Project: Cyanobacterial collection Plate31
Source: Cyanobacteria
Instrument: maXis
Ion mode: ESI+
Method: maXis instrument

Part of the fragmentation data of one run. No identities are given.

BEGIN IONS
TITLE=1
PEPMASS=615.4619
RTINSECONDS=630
615.4568 999
613.4431 245
361.2364 203
363.2510 88
613.3424 66
388.2358 59
362.2398 58
164.0039 51
174.9281 51
385.2332 49
571.3035 48
265.1918 48
359.3442 45
428.9228 44
601.2995 44
612.4205 44
151.0743 43
343.2205 43
553.9131 43
249.1463 42
125.0944 40
459.2323 40
612.3697 39
95.0858 38
166.0877 38
278.9322 37
324.8596 37
387.2551 37
489.5903 37
135.0805 36
347.2097 36
362.1717 36
538.9055 36
259.1433 35
307.7403 35
341.1765 35
END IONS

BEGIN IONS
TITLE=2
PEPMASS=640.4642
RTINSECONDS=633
640.4667 999
637.3261 877
636.3286 365
361.2378 350
363.2556 256
638.3256 244
575.4452 216
469.2106 207
461.2333 201
637.4464 195
321.1787 180
596.2757 177
637.1062 174
558.3998 171
177.1567 164
607.4052 164
607.3674 158
631.7625 158
544.2082 152
556.6798 152
564.2939 152
244.0862 149
249.2404 146
320.8685 146
584.3780 146
281.2202 143
442.7161 143
460.0559 143
507.1569 143
535.2688 143
321.2083 140
334.8568 140
362.2455 140
411.2504 137
490.8062 137
529.4297 137
END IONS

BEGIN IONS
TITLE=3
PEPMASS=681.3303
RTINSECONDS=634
681.3244 999
593.2771 912
615.4536 851
503.2400 544
594.2780 416
549.2889 358
678.4399 219
550.2846 169
361.2321 168
504.2482 166
575.2673 148
576.2750 145
679.4630 145
616.4589 137
620.2779 128
532.2391 126
613.4318 123
479.2398 119
492.2123 108
607.2950 108
608.3260 108
480.2494 94
635.2894 90
595.2792 88
495.2634 85
615.5434 82
636.2850 82
678.4904 81
679.4224 81
541.4709 78
559.6876 78
263.1304 76
284.3117 75
118.1177 73
184.8945 73
325.2209 73
END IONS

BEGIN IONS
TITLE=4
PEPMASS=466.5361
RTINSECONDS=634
466.5344 999
427.3553 144
242.2856 131
420.4684 57
428.3675 56
272.2114 54
186.2175 49
189.1649 49
450.9310 49
155.0726 47
376.2273 46
318.1674 44
243.2870 43
460.0290 42
162.9524 41
240.1683 41
328.8776 41
425.2403 39
273.8721 38
334.7725 38
417.4417 38
424.1575 38
172.1250 37
237.1549 37
284.8254 37
372.8033 37
415.0582 37
332.9179 36
334.9582 36
381.3985 36
427.2865 35
447.4258 35
221.9978 34
350.0327 34
358.3288 34
225.8725 33
END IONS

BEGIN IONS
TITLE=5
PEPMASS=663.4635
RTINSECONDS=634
663.4625 999
249.1496 159
363.2457 119
592.4625 115
593.4590 113
361.2389 109
661.4193 105
396.6718 104
559.2687 101
320.8925 83
362.2416 83
364.2604 83
619.3315 83
549.2706 81
591.4705 80
591.4380 79
629.3618 78
429.7667 75
587.2377 71
486.3704 70
356.2147 67
593.3476 64
231.1312 62
369.2916 62
371.8163 62
494.4358 62
527.3513 61
61.9149 55
439.9930 55
459.2226 55
475.1904 54
660.2316 54
100.0807 53
257.2245 53
284.9766 53
448.2092 53
END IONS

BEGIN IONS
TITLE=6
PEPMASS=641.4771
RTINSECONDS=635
639.4577 999
361.2318 181
386.2357 134
638.4524 110
571.3872 108
385.2333 107
639.5395 100
155.0726 99
230.0282 92
551.2726 92
201.1607 84
564.2971 82
255.0959 79
391.2048 79
638.4919 78
149.1281 74
280.0492 74
416.3039 74
203.1046 73
439.1501 73
215.1102 71
261.2001 71
327.1619 70
411.2555 70
337.2861 68
356.2147 68
415.3015 68
577.3207 68
608.3702 68
619.4257 68
149.0163 66
153.0568 66
165.1293 66
230.2184 66
289.1003 66
363.2283 66
END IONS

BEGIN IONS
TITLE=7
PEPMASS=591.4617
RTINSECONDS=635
591.4606 999
589.4429 657
363.2486 192
361.2312 62
503.2443 49
364.2545 33
263.1604 32
504.2507 31
549.2858 27
588.4348 26
279.1593 20
283.2718 18
345.2375 17
554.8536 17
343.2254 16
249.1436 16
488.2128 13
END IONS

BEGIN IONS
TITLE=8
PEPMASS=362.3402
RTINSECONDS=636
362.3389 999
158.9626 120
226.9461 109
360.3168 70
169.8843 51
360.2388 49
129.0719 40
185.1112 38
237.0325 37
228.0194 36
347.3497 35
249.8719 34
222.9034 33
210.0729 31
219.1781 31
276.1563 31
310.1567 31
293.0733 30
328.1997 30
317.1035 28
142.0730 28
156.9296 28
213.8629 28
295.9546 28
203.9765 27
205.8197 27
END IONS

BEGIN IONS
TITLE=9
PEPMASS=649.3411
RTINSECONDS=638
649.3381 999
589.3204 459
590.3240 216
533.2607 182
593.2780 169
647.4355 141
594.2740 112
607.2995 105
535.2633 102
184.8897 90
460.2318 90
329.2414 87
645.4698 87
493.6720 83
534.2675 83
459.2368 81
505.2094 81
576.2757 81
319.0281 80
448.2148 80
461.2327 80
608.2840 78
273.1719 75
487.2560 75
561.3102 75
334.8026 72
476.1946 72
646.5627 72
158.9649 71
429.2690 71
577.8630 71
608.5046 71
90.9836 70
174.9360 70
235.1279 70
226.9543 68
END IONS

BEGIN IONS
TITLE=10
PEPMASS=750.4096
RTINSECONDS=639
709.3803 999
711.3809 660
710.3824 612
712.3704 181
615.4598 132
748.4907 108
747.4830 105
408.2434 82
693.3677 82
746.5798 82
154.0957 80
631.4576 75
713.3769 75
366.7957 73
694.3728 72
607.4348 70
361.2594 69
437.2892 69
413.1479 68
522.1965 68
235.1279 66
409.3178 66
710.1980 66
178.0798 63
313.2883 63
413.2693 63
413.3138 63
490.3259 63
522.6059 62
655.2869 62
685.5461 62
273.1766 60
280.1566 60
319.2201 60
709.5352 60
747.3746 60
END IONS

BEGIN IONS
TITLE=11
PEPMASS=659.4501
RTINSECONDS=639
591.4924 999
657.3060 658
591.4615 610
589.4373 558
659.4564 248
657.5414 223
593.4939 212
657.4937 194
592.4844 191
656.5113 162
361.2368 158
539.2428 152
657.4466 150
656.4717 135
590.4413 127
249.1487 112
123.1145 110
214.2565 108
158.9719 106
274.1465 106
557.4551 104
336.2572 102
439.3392 102
176.1595 100
208.1653 100
289.1892 100
182.8844 98
225.9450 98
210.0273 92
362.1489 92
363.2508 92
365.2080 92
399.1225 92
574.4330 92
584.2435 92
603.3851 92
END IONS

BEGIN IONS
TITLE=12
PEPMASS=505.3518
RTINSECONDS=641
505.3496 999
502.4949 387
503.4906 173
503.3650 103
251.1231 78
503.8162 70
503.3292 45
502.3867 43
312.0275 42
435.1762 41
203.1018 40
256.2575 40
393.2466 39
502.5809 38
425.3101 37
463.1917 37
399.9926 35
464.3377 35
202.8750 34
283.1787 34
305.0847 34
273.0593 33
265.1650 32
393.2974 32
289.1850 31
305.3350 31
501.6845 31
228.0339 30
270.2989 30
328.9138 30
362.3372 29
184.8837 29
206.1423 29
382.3436 29
477.8624 29
485.3747 29
END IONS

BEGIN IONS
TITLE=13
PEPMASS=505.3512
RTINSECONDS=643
505.3481 999
502.4963 181
503.4980 127
251.1256 50
503.4038 44
502.4004 36
437.2465 31
440.3733 30
463.3427 28
256.2480 27
70.8780 27
409.1799 27
251.1665 26
469.4899 26
377.2982 25
284.3019 24
430.5017 24
503.3275 24
274.9636 24
366.0025 24
482.5772 24
503.2507 24
253.8801 23
497.6557 23
502.3676 23
377.0657 23
438.1959 23
214.9937 22
222.2234 22
237.1734 22
424.2930 22
491.9389 22
218.0746 22
240.1620 22
386.3939 22
503.8446 22
END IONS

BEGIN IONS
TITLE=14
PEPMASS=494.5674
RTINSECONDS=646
494.5624 999
492.5453 121
492.3347 94
453.7843 91
122.8604 85
438.5251 81
158.9707 78
272.2940 77
270.3166 75
308.1027 75
464.9986 75
478.5198 75
408.7774 72
418.3411 72
435.3592 72
492.4423 72
161.0148 70
226.9523 70
242.2701 70
360.8993 70
492.5001 69
178.0980 67
261.7829 67
238.2535 65
466.1409 65
447.7545 64
118.1329 62
271.3192 62
316.8059 62
463.1936 62
490.8096 62
410.1588 61
137.1420 59
219.1192 59
491.5329 57
270.2677 56
END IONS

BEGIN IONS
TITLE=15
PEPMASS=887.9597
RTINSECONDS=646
522.5933 999
523.5989 358
524.6060 121
885.4689 93
466.5320 84
836.5528 72
772.2784 70
306.8847 69
869.4894 69
54.0538 64
393.2153 64
616.4855 64
273.1910 62
367.1571 62
436.1485 61
615.4550 61
363.2544 60
406.1621 60
817.4713 60
158.9696 59
248.1414 58
407.3141 58
457.8805 58
613.2549 58
107.0472 56
362.9325 56
371.1607 56
424.4980 56
489.4128 56
523.5104 56
427.1388 55
455.3543 55
444.3835 54
522.4590 54
270.3202 53
303.2278 53
END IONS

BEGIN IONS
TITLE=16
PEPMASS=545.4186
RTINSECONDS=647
545.4164 999
543.4023 159
303.2326 152
291.1936 128
109.0982 93
536.1723 92
158.9606 87
510.3430 84
103.1179 83
216.1537 83
292.1972 83
135.0038 80
125.0585 78
379.1709 77
107.0884 75
203.1133 74
468.4425 74
542.4474 74
244.1105 71
321.2386 71
472.3619 71
200.9492 69
275.2012 69
418.6953 69
431.9441 69
543.4624 69
246.8764 68
505.3288 68
337.1145 66
205.1121 65
276.1992 65
362.8376 65
502.4876 63
184.8865 62
475.4510 62
490.8095 60
END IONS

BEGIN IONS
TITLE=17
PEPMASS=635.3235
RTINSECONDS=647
635.3231 999
561.2855 620
633.4363 515
563.3034 395
633.4472 370
226.9507 256
518.2595 250
621.2849 242
533.2693 239
364.9257 206
362.9294 203
631.4422 203
564.3103 200
359.2163 198
562.2855 181
459.2130 170
544.9222 164
263.1531 150
567.3927 150
626.4597 147
123.0502 145
196.0702 145
419.2982 145
430.9119 145
616.0327 142
473.2339 139
379.2587 136
491.2009 136
223.1173 134
343.2925 134
534.5560 134
326.2124 131
457.4376 131
572.2109 131
275.2078 128
293.2368 128
END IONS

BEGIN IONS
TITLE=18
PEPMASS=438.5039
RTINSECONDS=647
438.4994 999
371.1496 150
162.0949 105
397.2906 98
107.0842 96
373.1071 94
156.1303 87
436.7846 87
335.7165 85
291.9976 79
373.1585 77
374.3317 75
372.1736 73
435.3402 73
371.7513 70
393.2310 70
187.8807 66
315.1330 64
436.3497 49
END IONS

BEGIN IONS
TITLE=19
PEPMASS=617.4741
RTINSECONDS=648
617.4723 999
615.4557 831
361.2369 268
389.2660 176
390.2686 135
362.2390 116
363.2424 105
614.4451 101
343.2253 80
158.9732 76
561.2896 73
107.0850 50
550.4183 49
114.0651 47
380.1754 47
584.8581 47
140.0544 46
161.1436 46
536.3799 45
184.8947 45
335.1658 45
220.8017 42
315.1949 42
360.1944 42
502.5902 42
505.2032 41
135.0802 40
344.2373 40
561.4929 40
603.7407 40
607.7965 40
208.1389 39
615.7810 39
365.2567 38
379.1711 38
387.2554 38
END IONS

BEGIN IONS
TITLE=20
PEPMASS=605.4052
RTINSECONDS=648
605.4034 999
603.4554 880
225.0747 285
602.4512 232
433.2585 163
179.0672 157
603.5773 150
493.2752 143
546.3887 121
361.2270 113
377.1933 106
531.1749 104
375.2530 102
346.2046 101
342.0548 99
129.9870 95
201.1750 95
303.2175 95
99.9594 93
161.0585 93
353.2485 91
213.1708 90
221.1212 90
207.0699 88
603.9020 88
469.3390 86
591.0593 86
157.0942 84
180.0716 84
194.0633 84
407.4868 84
545.3715 84
573.3892 84
159.1238 82
226.0914 82
315.9139 82
END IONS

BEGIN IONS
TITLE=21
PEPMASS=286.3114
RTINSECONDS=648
286.3095 999
284.3298 315
284.2915 233
143.8148 104
178.9197 102
100.9848 84
81.9749 82
217.1058 82
259.1651 80
269.9147 76
284.2459 54
END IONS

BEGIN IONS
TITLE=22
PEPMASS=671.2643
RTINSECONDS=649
671.2625 999
593.2225 694
653.2460 477
654.2472 321
669.4699 278
655.2587 276
594.2375 272
596.2300 262
668.4908 227
522.2181 203
605.3891 192
603.4523 182
667.4916 174
621.2227 164
547.1997 162
595.2401 154
604.4339 154
519.1872 149
622.2360 149
589.4488 133
506.1760 127
669.5064 125
624.2303 119
297.0938 115
656.2798 115
251.1823 113
482.7915 113
669.3068 113
534.1881 107
416.2596 106
532.4094 106
173.1277 104
494.2061 102
653.4850 100
53.0706 98
307.1497 98
END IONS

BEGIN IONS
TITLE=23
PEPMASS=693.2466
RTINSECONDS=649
693.2473 999
691.4541 272
690.4836 198
251.0938 180
630.4740 176
633.2144 145
408.1685 143
223.1293 138
307.1463 134
690.4167 134
689.4766 132
516.2347 130
593.2871 121
689.5342 121
541.3880 119
158.9657 114
249.1426 112
346.7306 112
430.8967 112
551.2591 112
337.1804 110
358.2387 110
625.2332 110
630.3663 110
122.1005 108
124.0856 108
276.1448 105
519.2465 105
460.2429 103
469.9170 103
691.3590 103
458.2213 101
475.2212 101
519.2915 99
559.3491 99
205.1578 97
END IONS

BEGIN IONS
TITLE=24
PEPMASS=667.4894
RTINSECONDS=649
665.4750 999
667.4867 678
593.2334 532
361.2380 412
653.2526 370
362.2357 224
362.9160 204
664.4670 160
603.4506 151
621.2308 135
594.2470 133
225.1435 126
437.2174 126
287.1382 122
663.4770 122
158.9663 120
203.1048 117
654.2578 117
308.1456 113
465.2390 113
300.3755 111
643.4099 111
227.0918 109
291.1617 109
389.2669 109
416.1621 109
323.1822 106
665.3371 106
597.4235 104
257.1569 102
329.2498 102
423.1952 102
497.2148 102
506.3047 102
343.2263 100
385.2330 100
END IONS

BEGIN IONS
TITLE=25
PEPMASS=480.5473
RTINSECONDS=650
480.5462 999
256.2616 183
270.3290 68
102.0902 63
478.2369 60
242.2824 55
256.2985 41
137.0605 40
242.2515 40
478.3501 40
440.3399 39
457.3058 39
328.7588 38
361.2964 38
257.2782 36
478.5111 36
113.9609 35
310.1813 35
419.4002 35
228.2318 34
201.1976 33
215.7531 33
309.1236 33
477.4068 33
478.4326 33
409.1638 31
218.9896 30
284.2952 30
284.3212 28
441.3042 28
478.9990 26
END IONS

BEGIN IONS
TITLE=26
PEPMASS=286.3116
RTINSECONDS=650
286.3105 999
284.3336 190
254.2068 89
253.1169 79
163.1508 75
249.7932 75
221.1271 70
249.9789 68
117.0711 63
243.1786 63
284.2943 60
END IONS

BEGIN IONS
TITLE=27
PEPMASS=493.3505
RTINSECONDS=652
493.3499 999
318.0151 98
491.3604 98
172.1173 73
270.2801 73
416.1540 73
107.0822 69
294.0793 69
265.0097 67
369.8735 66
422.2949 66
453.3605 65
455.1038 63
491.3997 60
273.1783 59
420.8851 59
450.4075 59
473.1106 59
260.7792 57
426.7934 57
491.5462 57
409.0028 56
455.3352 56
470.3701 56
267.1360 55
303.1932 55
461.2639 55
477.2103 55
479.0119 55
489.3865 55
490.3336 55
END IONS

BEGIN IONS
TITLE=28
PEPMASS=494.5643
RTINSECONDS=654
494.5673 999
226.9493 223
270.3259 129
492.5508 116
455.3237 99
272.1694 79
431.4777 79
158.9702 73
255.0203 72
362.9344 70
142.9476 68
423.3433 65
445.2615 65
487.8388 65
333.0459 63
214.2564 62
205.0413 60
212.1032 60
270.2815 60
476.4419 60
301.9994 59
317.8595 59
491.4059 59
242.2364 57
492.3751 57
242.2829 56
336.8120 56
275.2447 55
327.9083 55
251.8898 53
443.7300 53
492.3019 53
205.7601 52
430.9197 52
438.8051 52
END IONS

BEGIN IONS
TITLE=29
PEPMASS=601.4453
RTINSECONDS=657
601.4424 999
599.4681 206
598.4017 124
361.2457 117
599.3715 115
599.4340 114
598.3725 109
599.9014 104
115.0836 101
345.2382 101
216.1806 94
570.1575 92
280.2566 91
119.0913 89
475.0878 89
375.2143 86
177.1239 84
263.2359 84
345.1986 84
199.1088 82
493.2814 82
159.1116 81
474.2899 81
566.3431 81
288.7968 79
453.2852 79
586.4391 79
592.8183 77
319.1917 76
360.2086 76
461.3290 76
217.1972 74
233.1089 74
323.2428 74
598.4518 74
291.1895 73
END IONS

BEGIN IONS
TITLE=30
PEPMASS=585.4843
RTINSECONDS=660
517.4595 999
361.2336 763
249.1419 397
518.4589 346
237.1472 283
327.1870 256
297.2685 252
519.3585 252
357.2055 236
517.5328 236
583.4509 232
343.2162 224
283.2187 220
380.8195 220
226.9462 216
261.1536 216
317.9331 212
474.5007 212
358.2044 208
201.1494 205
331.2590 201
322.2486 197
161.1283 193
265.1454 193
298.1751 193
581.1908 193
121.1193 189
241.1706 189
487.3891 189
263.1590 185
403.8666 185
499.2622 185
530.3718 185
576.1400 185
91.0517 181
179.1432 181
END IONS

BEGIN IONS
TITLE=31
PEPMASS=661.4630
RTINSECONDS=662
661.4608 999
659.4725 500
658.4187 156
417.2958 128
657.5594 124
343.2215 121
349.1685 121
418.3035 121
277.1817 119
375.1694 119
184.0561 117
436.2625 115
495.2581 115
155.1070 112
405.2509 112
526.2994 110
252.8751 108
252.9795 108
536.2999 108
625.4173 108
658.8716 108
273.1734 105
130.1569 103
489.3575 103
247.2104 101
591.4849 101
593.4465 101
255.2129 99
526.8474 99
184.8894 96
263.1492 96
389.2736 96
514.4772 96
242.1826 94
249.1292 94
310.1663 94
END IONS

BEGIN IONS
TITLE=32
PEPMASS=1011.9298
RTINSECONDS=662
517.4557 999
239.1621 697
518.4595 508
221.1510 231
522.5937 79
222.1494 73
519.4609 71
519.3788 55
240.1628 53
523.5999 45
619.4991 44
151.1348 43
158.9653 41
438.5075 39
255.8017 36
92.0036 35
519.5195 35
777.4623 35
239.0851 34
514.2521 34
947.6569 34
1009.6253 34
163.8044 34
185.8942 34
295.0625 34
518.2929 34
789.4726 34
145.0751 33
167.8666 33
511.9034 33
265.9625 32
384.2523 32
514.3649 32
518.5667 32
606.4564 32
736.4104 32
END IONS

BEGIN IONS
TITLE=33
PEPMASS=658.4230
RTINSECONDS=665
430.2144 999
658.4211 902
589.4439 280
590.4424 224
655.5352 198
431.2135 185
655.4677 166
656.5550 161
495.1829 146
589.5219 131
361.2360 127
432.2126 127
585.4023 124
394.3727 107
655.2601 107
591.4522 105
394.2260 103
656.4567 98
107.0864 97
592.4576 92
637.3314 92
110.8697 90
139.1069 88
412.7225 88
620.3184 88
361.3533 87
656.2685 87
378.2533 85
641.1606 85
575.4055 83
523.4288 81
369.1544 80
390.3826 80
533.3745 80
535.3067 80
119.0910 78
END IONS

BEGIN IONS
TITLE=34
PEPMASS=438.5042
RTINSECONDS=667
438.5040 999
371.1622 43
242.2826 42
435.3435 38
214.2581 29
214.2249 25
322.8544 21
403.9688 20
107.9701 20
396.0002 19
239.1493 19
433.8549 18
212.9683 17
325.3481 17
361.1617 17
186.2211 17
218.0108 17
392.3965 17
215.2456 16
250.1593 16
270.3181 15
355.0342 15
384.4459 15
183.0948 15
372.1752 15
393.1972 15
435.3942 15
235.1436 14
242.0605 14
350.8727 14
END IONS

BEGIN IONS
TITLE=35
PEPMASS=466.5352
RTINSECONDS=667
466.5378 999
463.3822 72
242.2867 60
243.8473 46
266.0907 44
226.9605 41
144.0900 39
352.8065 38
323.1119 36
354.0561 36
252.8737 35
316.2863 35
464.5249 35
251.0414 34
344.1095 34
266.8575 33
244.0898 32
292.8191 32
395.4776 32
407.3800 32
451.3136 31
END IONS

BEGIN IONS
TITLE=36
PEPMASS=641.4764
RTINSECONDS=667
641.4775 999
639.4605 493
361.2355 242
385.2421 160
363.2549 158
430.2270 128
638.5037 125
389.2664 121
364.2493 105
343.2222 100
226.0471 93
362.2367 91
109.0980 86
209.0855 86
249.1499 84
360.1073 84
518.0217 84
193.1668 82
522.6023 81
229.1698 79
397.2368 79
417.1957 79
575.3741 79
637.4214 77
435.0538 75
135.1177 74
203.8978 74
488.2889 74
195.0996 72
226.9547 72
565.2932 72
607.1122 72
106.9756 70
174.1186 70
247.8040 70
315.1410 70
END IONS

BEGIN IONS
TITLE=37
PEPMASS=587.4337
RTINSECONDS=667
363.2517 999
517.4569 902
518.4550 834
587.4420 819
585.4912 794
361.2384 618
249.1450 295
585.4181 270
333.2479 219
584.4209 212
145.0965 205
323.2650 205
542.5995 205
584.5043 205
362.8354 194
194.1085 183
214.0763 183
305.2599 183
584.8797 183
133.0620 180
250.1593 176
283.2872 176
316.2336 176
505.4192 172
542.1638 172
263.1559 169
329.2547 169
183.2052 165
247.1434 165
350.9025 162
395.0107 162
420.9440 162
429.3399 162
583.4655 162
158.9588 158
295.1292 158
END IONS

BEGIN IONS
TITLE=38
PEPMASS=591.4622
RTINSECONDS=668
591.4603 999
589.4436 242
363.2478 71
497.2767 67
553.3404 41
364.2590 28
588.4434 24
249.1480 21
498.2851 21
263.1621 19
250.1501 17
361.2288 17
365.2548 14
442.2173 13
345.2360 12
265.1394 11
498.7696 11
588.4623 11
119.0845 11
474.8484 10
335.0789 10
338.2852 10
420.3343 10
248.2921 10
527.1189 10
219.1164 10
285.0509 10
346.2455 10
492.1909 10
317.6640 9
276.1300 9
326.6693 9
489.7919 9
124.0923 9
376.2625 9
573.0447 9
END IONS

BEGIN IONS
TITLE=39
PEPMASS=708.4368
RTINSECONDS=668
708.4354 999
430.2130 416
431.2143 296
432.2129 261
394.2369 118
433.2117 90
641.4744 80
706.4382 61
705.4724 58
361.2270 46
250.7285 40
107.0823 39
640.4278 39
532.8323 38
675.7781 37
177.1167 37
706.3390 37
145.0638 35
227.9564 35
343.2007 35
393.4089 35
545.1318 35
571.1264 35
705.5427 35
507.5776 34
705.5899 34
433.2525 33
643.4922 33
161.9126 32
197.1224 32
479.2997 32
534.2436 32
577.4143 32
129.1489 32
297.1077 32
466.5241 32
END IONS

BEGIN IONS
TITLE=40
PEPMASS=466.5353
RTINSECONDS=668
466.5333 999
464.4965 65
367.2488 44
158.9632 41
444.3460 40
270.3171 35
271.3226 35
390.3713 35
232.7866 34
217.8925 34
369.7933 33
429.3708 33
458.5027 33
464.2955 33
235.1336 31
107.9676 30
464.4154 30
242.2827 29
184.8866 28
354.8192 28
463.3717 26
END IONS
